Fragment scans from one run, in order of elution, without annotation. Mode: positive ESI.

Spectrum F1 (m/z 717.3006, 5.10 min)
strong (>30%): 299.134
medium (5-30%): 183.020 200.999 207.780 264.954 271.139 300.135 431.172 434.331 585.256

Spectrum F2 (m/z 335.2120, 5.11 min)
strong (>30%): 335.212
weak (<5%): 126.016 149.060 164.923 168.066 283.982 301.209 301.863 325.061 333.069

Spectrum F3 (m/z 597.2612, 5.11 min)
strong (>30%): 297.119 311.134 597.256
medium (5-30%): 208.059 227.118 230.020 298.116 299.127 312.130 421.038

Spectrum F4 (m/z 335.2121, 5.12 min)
strong (>30%): 335.211
weak (<5%): 81.059 189.043 215.060 240.070 245.064 249.008 261.009 268.269 300.105

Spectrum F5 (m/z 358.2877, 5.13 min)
strong (>30%): 85.027 358.285
medium (5-30%): 95.077 187.031 310.100 341.200 349.189 351.179 356.226 356.277

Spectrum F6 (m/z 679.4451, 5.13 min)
strong (>30%): 679.443
medium (5-30%): 111.076 179.009 214.118 245.008 381.249 474.074 579.570 600.664 654.973

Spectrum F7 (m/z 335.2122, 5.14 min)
strong (>30%): 335.214
weak (<5%): 125.040 159.115 178.999 197.053 204.108 263.044 270.862 310.909 333.179

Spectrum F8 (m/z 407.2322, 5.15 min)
strong (>30%): 407.233
medium (5-30%): 140.065 147.107 148.055 285.945 292.043 324.772 327.651 377.019 404.169

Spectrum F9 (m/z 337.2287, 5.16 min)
strong (>30%): 337.229
medium (5-30%): 117.065 119.051 186.089 215.033 285.056 316.122 317.204 323.267 335.217

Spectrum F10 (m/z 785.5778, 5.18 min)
strong (>30%): 357.272
medium (5-30%): 358.275 375.282
weak (<5%): 376.283

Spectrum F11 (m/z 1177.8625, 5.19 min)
strong (>30%): 357.272
medium (5-30%): 358.275 375.282 785.577 786.580
weak (<5%): 787.583

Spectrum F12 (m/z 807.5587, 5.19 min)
strong (>30%): 357.271 415.274
medium (5-30%): 358.272 416.276 431.237 433.285 434.286 449.250 450.253 805.516

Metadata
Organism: Homo sapiens
Instrument: impact
Study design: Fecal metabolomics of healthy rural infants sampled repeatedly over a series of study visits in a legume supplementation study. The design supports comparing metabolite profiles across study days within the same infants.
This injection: clinical group: healthy; material: feces; extract: ethanol-water (9:1); method: C18 reverse phase, ESI positive, Maxis Impact HD; time: day 2
Study: Malawi Legume Study
Repository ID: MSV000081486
